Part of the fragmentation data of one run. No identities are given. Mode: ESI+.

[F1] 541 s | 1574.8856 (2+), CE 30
117.114 19
118.227 17
125.842 18
254.187 21
304.199 100
597.195 30
712.967 27
899.411 80
900.409 37
1236.702 24
1355.112 23
1516.887 68
1574.865 78

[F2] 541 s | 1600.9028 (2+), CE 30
81.252 15
109.650 17
128.006 16
138.389 18
200.204 16
278.526 17
278.938 22
304.185 27
304.221 67
453.464 19
597.197 61
619.166 26
623.204 22
710.660 25
822.033 16
899.413 100
900.427 24
925.432 31
926.428 35
1542.915 34
1600.885 66
2733.825 17

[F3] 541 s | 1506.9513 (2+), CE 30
81.070 27
93.070 25
95.086 34
97.958 22
192.394 20
198.974 43
278.940 100
304.189 63
304.229 57
599.503 37
616.659 25
811.824 23
877.413 25
895.437 28
2507.259 26
2779.235 29
2944.800 25

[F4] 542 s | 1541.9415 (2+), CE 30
75.068 5
92.278 5
93.074 5
113.635 5
198.974 8
260.930 10
278.942 22
300.924 10
304.204 23
461.203 29
487.222 9
597.197 57
619.180 32
623.212 17
899.418 60
917.430 6
925.436 50
1261.678 8
1541.943 100
1881.939 5
1917.313 6
2606.864 7

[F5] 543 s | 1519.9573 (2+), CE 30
81.070 21
93.069 9
95.086 9
142.948 8
198.974 33
260.930 7
278.940 100
296.951 44
304.216 27
461.204 21
597.194 8
599.503 28
625.518 24
741.442 6
767.452 6
877.433 21
895.451 34
903.448 9
921.462 36
1519.959 86
2327.189 5
2898.060 5

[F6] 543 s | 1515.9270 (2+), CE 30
99.541 4
99.931 6
117.150 5
131.381 4
136.457 5
233.075 5
261.810 4
278.940 10
300.922 6
304.201 20
304.237 7
461.203 19
468.514 5
597.194 44
619.175 19
710.631 6
899.419 100
1213.714 7
1332.830 6
1515.927 82
1532.858 5
1567.805 5

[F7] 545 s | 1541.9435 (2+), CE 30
87.504 9
99.969 8
122.904 7
149.312 8
151.977 8
208.762 9
278.941 14
304.190 10
304.223 25
461.201 16
597.195 35
619.179 32
623.211 16
710.645 11
899.426 59
925.427 41
1541.950 100

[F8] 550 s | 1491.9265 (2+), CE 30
90.306 4
164.927 4
175.697 4
202.464 5
260.929 5
278.939 8
300.922 10
304.193 13
463.218 7
571.181 8
597.191 29
599.208 7
619.177 19
621.191 8
648.655 5
873.398 38
875.409 29
899.419 21
901.438 32
1307.995 5
1339.068 5
1491.920 100

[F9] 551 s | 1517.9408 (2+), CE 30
94.638 4
256.633 4
260.930 5
278.940 22
300.923 6
304.192 8
400.194 4
461.200 20
597.197 56
599.212 24
619.179 28
621.186 6
710.620 5
899.416 62
900.424 5
901.431 60
1237.699 8
1251.682 4
1517.932 100
1568.575 4
1702.422 4
2703.415 5

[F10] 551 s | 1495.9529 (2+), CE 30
81.070 17
83.086 3
93.070 4
95.086 15
109.101 7
124.938 3
198.974 27
278.941 75
296.951 31
304.223 8
461.204 15
597.202 8
599.502 23
601.517 21
711.987 3
741.446 4
743.461 8
877.436 18
879.445 18
895.445 32
897.464 34
1495.960 100

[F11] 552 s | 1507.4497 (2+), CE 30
81.070 13
198.974 44
260.928 15
278.941 100
296.951 12
304.210 49
361.846 10
461.204 37
597.193 45
599.202 12
599.503 16
601.520 15
621.197 13
897.459 16
899.410 45
901.428 40
1414.543 10
1495.979 17
1496.925 16
1517.913 51
1518.932 40
2129.771 11

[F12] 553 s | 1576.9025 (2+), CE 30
79.678 13
278.940 19
304.221 53
463.224 14
597.186 24
619.181 14
659.780 14
670.388 13
682.058 16
710.620 14
899.409 26
900.413 45
901.431 90
902.432 22
1518.932 100
1576.885 78
2170.209 16

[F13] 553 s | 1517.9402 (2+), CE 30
168.654 3
198.972 6
260.931 8
278.941 20
300.925 8
304.206 10
340.955 3
461.204 22
463.221 7
525.747 3
575.216 3
597.195 47
599.213 24
619.177 27
621.195 12
797.475 4
799.494 3
899.419 54
901.436 56
1215.734 9
1237.690 11
1517.942 100

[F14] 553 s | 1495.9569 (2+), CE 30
81.070 21
83.086 7
93.070 7
95.085 15
109.101 8
121.101 7
142.949 7
198.974 33
278.941 95
296.951 34
304.206 9
461.204 19
597.199 7
599.503 30
601.519 23
741.446 9
743.466 10
877.431 20
879.450 17
895.448 37
897.461 36
1495.958 100

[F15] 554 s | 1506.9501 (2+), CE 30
81.070 24
198.975 44
278.941 100
296.951 44
304.221 31
461.204 44
597.197 48
599.213 24
599.500 33
601.517 32
619.181 25
877.427 11
895.439 29
897.458 29
899.419 58
900.417 21
901.436 58
902.434 12
1495.969 44
1496.954 26
1517.942 65
1518.913 39

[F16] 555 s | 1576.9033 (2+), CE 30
78.406 14
278.941 18
300.923 18
304.200 73
309.625 15
461.205 25
567.722 16
597.194 68
599.210 23
621.189 20
768.673 16
827.904 15
899.412 29
900.425 28
901.422 57
902.436 29
1517.953 44
1518.947 100
1576.901 96
1691.384 15
2220.573 14
2787.397 17

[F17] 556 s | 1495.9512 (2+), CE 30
81.070 18
83.085 6
95.086 20
109.101 10
121.101 7
198.974 27
278.941 84
296.951 33
461.203 17
597.199 6
599.502 37
600.506 7
601.518 30
627.536 9
628.540 10
741.445 7
743.461 7
877.433 19
879.451 19
895.448 43
897.463 33
1495.958 100

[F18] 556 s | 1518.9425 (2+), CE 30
198.975 7
260.931 6
278.941 19
300.924 10
304.216 8
461.204 17
463.221 7
597.197 33
598.203 11
599.210 15
600.216 6
619.176 17
620.187 7
621.199 8
899.417 35
900.417 28
901.435 33
902.436 24
1216.724 7
1237.702 3
1238.701 8
1518.943 100

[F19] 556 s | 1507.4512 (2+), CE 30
198.975 33
278.941 100
296.951 36
304.192 14
304.230 16
461.205 35
597.194 36
599.211 12
599.501 35
601.518 14
619.179 15
879.453 14
895.433 13
897.456 25
899.417 51
900.424 12
901.435 55
902.432 16
1495.956 48
1496.928 39
1517.955 73
1518.946 50

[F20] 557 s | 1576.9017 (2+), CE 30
80.949 14
132.509 13
199.170 16
238.964 13
304.210 60
461.204 17
536.770 14
597.196 50
598.198 26
599.215 28
619.178 15
621.190 13
710.578 14
899.413 95
900.417 71
901.432 99
902.432 61
1238.681 22
1517.977 16
1518.924 100
1576.882 68
1976.932 14

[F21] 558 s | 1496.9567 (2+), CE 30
81.070 24
95.086 19
109.101 8
198.974 30
278.941 85
296.951 38
304.223 9
461.205 13
599.503 26
600.503 18
601.518 29
602.523 19
628.537 10
877.443 11
878.445 9
879.457 9
880.456 9
895.451 19
896.447 21
897.463 21
898.467 21
1496.961 100

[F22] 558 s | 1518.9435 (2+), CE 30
198.975 9
260.930 4
278.942 19
300.922 13
304.209 14
461.201 19
462.206 5
463.217 5
597.197 39
598.199 12
599.210 15
600.217 9
619.179 20
621.188 5
622.200 4
899.415 40
900.427 32
901.434 39
902.439 29
1216.699 4
1238.700 11
1518.944 100

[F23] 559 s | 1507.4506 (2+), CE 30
80.831 23
106.992 21
198.974 25
278.940 100
296.947 32
304.201 83
351.487 28
375.659 21
461.202 40
491.460 21
497.983 21
597.195 76
599.211 26
601.521 23
688.018 22
897.452 24
899.423 68
901.433 84
902.450 23
1495.953 72
1517.906 99
1518.934 35

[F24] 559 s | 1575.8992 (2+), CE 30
304.207 100
364.409 24
597.194 50
710.654 30
899.422 75
901.436 96
1045.222 26
1517.917 92
2053.822 29

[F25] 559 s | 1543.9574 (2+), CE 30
79.585 6
156.646 6
226.040 6
278.942 11
300.922 11
304.222 29
461.201 28
510.880 6
543.006 6
597.197 33
599.213 9
619.175 13
623.212 6
899.405 22
901.431 14
925.418 14
927.441 23
1384.892 7
1505.079 6
1543.958 100
1930.031 9
2823.001 6

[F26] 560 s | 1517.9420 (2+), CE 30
198.974 3
260.929 5
278.942 11
300.924 5
304.202 15
312.268 3
381.626 3
461.205 11
597.198 31
599.213 12
619.177 24
621.188 3
658.556 3
664.199 3
797.467 4
899.418 40
901.436 50
985.604 3
1215.708 9
1237.684 3
1517.942 100
1797.545 3

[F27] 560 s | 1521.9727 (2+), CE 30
81.070 12
95.086 25
102.714 6
124.938 8
198.975 29
260.928 7
278.940 100
296.951 49
304.217 30
461.204 26
597.201 8
599.504 9
601.518 13
625.517 13
627.533 8
895.437 13
897.462 13
921.457 14
923.481 12
1521.965 90
2366.732 7
2737.543 7

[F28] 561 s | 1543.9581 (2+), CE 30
79.140 5
164.928 5
278.942 11
300.921 6
304.201 22
461.205 11
487.208 6
501.985 5
597.197 26
599.203 5
619.178 19
623.206 9
625.222 5
819.910 6
876.769 6
899.411 30
901.439 35
925.424 28
927.436 25
1263.702 6
1543.965 100
2357.470 8

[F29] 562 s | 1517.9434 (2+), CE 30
71.112 7
198.975 7
278.940 16
304.207 40
461.197 10
597.194 45
599.210 11
619.175 34
621.191 11
899.412 75
901.437 89
1133.838 10
1313.204 9
1517.930 100
1859.939 8
2431.335 9

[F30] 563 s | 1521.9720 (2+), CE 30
81.070 19
95.085 12
106.218 9
148.325 9
198.974 34
278.941 91
296.950 43
304.185 14
304.223 39
461.203 11
599.504 16
601.521 11
625.516 13
627.534 15
715.855 9
895.447 15
897.462 12
903.453 12
905.471 13
921.443 12
923.467 17
1521.971 100

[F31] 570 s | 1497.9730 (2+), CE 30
81.070 13
83.085 6
95.086 8
198.975 34
274.969 7
278.940 77
280.069 7
296.951 38
304.230 14
401.329 7
463.221 7
601.519 64
710.669 11
743.455 11
879.447 39
897.465 77
898.449 7
1497.979 100
1723.679 8
2226.507 7

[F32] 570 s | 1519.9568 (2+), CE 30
86.187 3
122.984 3
126.905 3
219.951 3
260.931 6
278.941 12
300.924 5
304.201 13
461.202 7
462.218 3
463.219 14
597.194 18
599.209 22
619.175 7
621.189 24
711.586 4
901.436 95
1217.723 3
1239.716 7
1519.954 100

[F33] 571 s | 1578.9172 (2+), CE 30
77.863 10
84.929 10
85.260 13
86.451 13
200.667 12
278.940 20
285.021 14
300.922 12
304.196 49
463.222 17
597.199 24
599.209 57
621.196 54
625.556 13
786.951 13
901.434 100
902.431 75
937.403 12
938.725 13
1072.203 14
1520.936 73
1578.913 83

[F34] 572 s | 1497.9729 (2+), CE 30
81.070 20
83.085 6
93.070 4
95.085 22
97.102 6
107.086 4
109.101 11
121.101 6
124.938 5
176.993 4
198.974 41
278.940 100
296.952 44
304.205 14
461.206 9
463.222 11
599.216 6
601.518 60
743.456 14
879.446 41
897.464 66
1497.977 93

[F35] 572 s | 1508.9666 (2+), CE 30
198.974 12
278.941 100
296.950 12
304.198 41
304.234 11
463.218 20
528.428 12
597.197 13
599.210 40
601.519 37
621.188 13
710.627 12
879.449 19
897.452 40
898.451 12
901.437 85
902.429 40
1497.952 38
1498.957 16
1519.935 54
1520.913 16
3016.689 12

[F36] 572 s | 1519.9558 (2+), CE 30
168.879 3
198.974 3
260.930 5
278.940 14
300.924 9
304.194 5
304.231 3
461.204 13
463.219 15
597.196 24
599.212 36
619.179 13
621.192 20
799.493 4
879.462 3
899.423 7
900.420 3
901.433 94
903.449 4
1217.732 7
1239.719 10
1519.957 100

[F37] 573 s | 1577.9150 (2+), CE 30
77.311 6
304.214 40
450.577 7
461.207 12
597.191 24
599.210 34
621.189 9
901.433 100
1519.959 63
1577.906 62
3145.007 8

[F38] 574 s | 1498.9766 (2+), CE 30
81.070 23
83.085 5
95.086 14
97.101 5
109.101 6
121.102 5
198.975 36
260.931 6
274.969 6
278.941 83
296.951 38
304.195 12
461.204 5
463.223 6
601.519 38
602.519 22
743.454 11
879.444 17
880.454 23
897.461 36
898.469 37
1498.980 100

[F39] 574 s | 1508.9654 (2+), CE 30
198.974 65
278.940 95
293.150 17
296.953 17
304.215 78
461.208 20
463.220 17
499.146 17
599.209 29
601.526 28
602.525 23
710.659 19
879.456 22
897.460 67
901.432 100
1497.960 69
1498.950 29
1519.925 82
1520.936 84
2208.138 18
2208.907 20
2215.980 19

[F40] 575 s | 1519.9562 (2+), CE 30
168.878 4
198.975 8
260.932 10
278.939 15
300.923 9
304.208 11
461.209 10
463.219 18
597.196 24
599.211 36
619.184 10
621.195 24
799.487 5
879.456 4
899.424 11
901.434 100
903.455 11
919.444 3
1217.725 5
1237.712 5
1239.710 11
1519.956 97

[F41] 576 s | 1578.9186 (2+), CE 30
98.740 15
105.616 15
137.511 17
164.258 14
258.516 15
278.941 33
304.228 49
484.503 16
519.300 14
597.194 24
599.209 62
621.200 19
712.821 15
731.071 19
795.095 14
901.443 100
902.430 67
932.476 18
1009.690 16
1240.372 18
1520.953 87
1578.899 84

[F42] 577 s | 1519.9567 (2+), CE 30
168.879 3
198.975 5
278.941 12
300.921 4
304.194 9
304.234 5
353.649 3
461.201 4
463.220 15
597.196 21
599.210 28
619.179 5
621.193 16
712.103 4
879.449 3
898.884 3
899.417 4
901.431 70
903.440 9
1053.450 3
1239.707 6
1519.957 100

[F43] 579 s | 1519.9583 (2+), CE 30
73.325 5
91.334 6
130.330 6
159.402 6
278.942 14
300.925 8
304.224 27
336.430 7
340.947 6
352.668 7
463.221 8
597.198 24
599.214 27
619.180 12
621.194 6
901.436 92
903.422 10
933.900 7
1519.965 100
2729.993 8

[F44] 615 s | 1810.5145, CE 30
72.379 7
83.085 9
159.281 7
218.575 7
290.717 7
304.226 15
584.602 8
903.744 80
904.746 70
929.753 88
930.765 100
956.768 12

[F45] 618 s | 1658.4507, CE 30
85.757 8
120.070 8
125.507 8
199.370 8
246.744 7
304.208 46
332.448 8
549.487 11
827.711 77
828.720 64
853.723 97
854.728 100
1513.817 10

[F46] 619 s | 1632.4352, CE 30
111.342 11
153.629 12
201.869 13
213.799 12
237.620 12
304.219 79
338.372 14
359.910 12
459.954 12
609.358 12
713.566 28
827.716 100
828.709 100
853.725 15
854.729 17

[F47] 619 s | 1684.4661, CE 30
81.791 4
110.020 4
134.201 5
152.196 4
157.699 4
304.220 19
343.236 5
571.466 6
599.514 6
827.711 9
828.713 16
853.726 100
854.728 83
879.735 29
880.743 27
902.599 6
1458.346 5
1503.045 5

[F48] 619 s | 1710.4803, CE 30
81.070 6
96.816 5
120.724 5
123.017 4
131.443 5
142.206 5
165.429 5
304.205 27
597.475 6
625.509 6
711.379 6
853.730 64
854.727 64
879.740 100
880.593 5
880.744 96

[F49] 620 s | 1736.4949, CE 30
159.776 5
241.763 5
253.471 5
304.198 27
448.061 5
597.476 6
710.683 5
853.720 11
854.751 6
879.742 100
880.745 88
905.747 31
906.751 28
956.268 5

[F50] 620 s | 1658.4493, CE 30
70.430 7
77.539 7
87.834 6
160.793 7
219.711 8
304.206 37
326.163 8
827.713 51
828.710 43
853.725 79
854.727 100
858.511 7
913.209 8

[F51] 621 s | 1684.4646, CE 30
71.086 4
72.502 3
81.070 3
85.858 3
95.086 4
129.792 3
145.749 3
237.224 3
304.204 15
386.440 2
571.467 3
575.504 5
597.481 4
598.494 3
713.519 3
827.704 13
828.710 9
853.726 95
854.552 4
854.729 100
879.741 33
880.741 41

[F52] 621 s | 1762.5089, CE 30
81.070 7
95.085 7
161.914 4
183.616 4
183.957 4
234.437 5
302.035 4
304.198 23
449.081 5
585.909 5
601.509 4
623.499 16
624.502 6
651.054 5
688.817 5
689.223 5
864.346 5
879.743 79
880.743 67
905.756 83
906.760 100
1564.310 6

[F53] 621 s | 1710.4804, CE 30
81.070 8
95.086 4
97.745 3
109.101 4
304.194 4
304.230 4
549.488 2
575.501 9
576.510 3
577.521 3
597.485 10
598.488 3
599.499 4
623.496 3
624.502 3
853.724 69
854.551 3
854.728 67
879.740 92
880.744 100
905.747 7
906.753 10

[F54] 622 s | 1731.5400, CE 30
81.070 21
95.086 39
136.049 16
140.908 15
173.597 15
225.657 18
292.618 16
304.201 97
431.265 17
575.501 100
576.504 38
577.520 70
578.523 20
601.518 91
602.523 28
713.547 28
719.619 21
862.373 18
1004.401 19
1173.283 19
1561.414 19

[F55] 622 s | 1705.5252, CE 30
70.481 13
77.252 15
93.983 12
109.101 20
173.423 14
304.206 100
405.838 14
465.495 17
549.491 18
575.500 91
576.512 24
577.522 29
599.651 16
601.515 26
713.672 37

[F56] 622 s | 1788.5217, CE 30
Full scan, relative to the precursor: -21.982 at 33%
75.744 2
82.810 2
100.635 3
124.589 2
304.211 11
623.502 3
822.632 3
905.756 100
930.767 5
931.765 4
1136.268 3
1433.914 2

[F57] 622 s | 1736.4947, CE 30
81.070 5
83.086 2
95.085 6
97.745 4
97.752 2
97.856 3
304.206 6
575.502 5
577.516 4
597.487 8
598.482 4
599.498 4
601.516 4
602.521 2
623.502 8
624.502 6
853.724 22
854.723 18
879.741 100
880.744 96
905.758 36
906.759 36

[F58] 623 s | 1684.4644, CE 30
74.814 4
81.070 5
91.595 4
95.086 5
104.175 4
145.206 4
244.060 4
248.792 4
304.204 27
304.239 5
361.275 4
440.580 5
535.027 5
597.490 6
710.610 7
827.713 7
828.712 10
853.726 100
854.729 100
879.732 33
880.741 32
1264.224 6

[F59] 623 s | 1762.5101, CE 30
81.070 10
83.086 3
95.085 5
97.857 2
100.635 3
100.747 3
109.101 3
121.101 2
304.198 9
597.487 3
601.517 3
623.501 13
624.501 3
625.515 4
710.582 3
879.743 71
880.562 3
880.745 79
905.554 2
905.756 96
906.759 100
1649.361 2

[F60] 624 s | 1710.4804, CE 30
70.653 3
93.248 4
94.855 4
95.086 6
132.019 4
304.212 21
425.323 5
520.757 5
551.501 4
597.484 9
598.492 5
713.540 5
733.283 4
827.714 5
853.723 67
854.727 76
879.739 100
880.744 100
905.753 8
906.755 7
921.756 4
1022.442 5

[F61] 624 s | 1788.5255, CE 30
81.070 2
95.086 2
100.636 4
100.748 2
126.999 2
226.678 2
304.213 9
465.908 2
601.518 6
602.519 3
623.503 11
624.502 3
625.514 3
710.456 2
710.580 2
880.747 2
905.548 3
905.755 100
906.760 98
906.965 2
931.766 7
932.767 7

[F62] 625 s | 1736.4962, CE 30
81.070 3
83.085 3
85.101 2
95.086 3
97.745 3
97.856 2
100.269 2
103.513 2
133.062 2
142.257 2
304.221 11
376.466 2
597.485 3
599.502 3
713.568 3
853.723 19
854.725 21
879.553 3
879.742 96
880.744 100
905.755 39
906.762 45

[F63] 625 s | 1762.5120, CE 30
81.070 4
83.085 3
95.086 8
100.747 3
109.101 5
135.117 2
304.194 6
352.855 2
601.514 4
623.499 10
624.496 2
625.516 3
710.603 2
879.741 70
880.745 69
905.758 100
905.960 3
906.759 92
931.769 2
1146.891 3
1267.208 2
1449.848 2

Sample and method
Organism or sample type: Homo sapiens
MS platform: Thermo Q Exactive HF hybrid Orbitrap
Treatment: fatty acid supplementation
Genotype: HADHA mutant
Mass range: highmz
Material: iPSC-derived cardiomyocytes
Method: reversed phase C18, positive mode
Time: 6 days
Data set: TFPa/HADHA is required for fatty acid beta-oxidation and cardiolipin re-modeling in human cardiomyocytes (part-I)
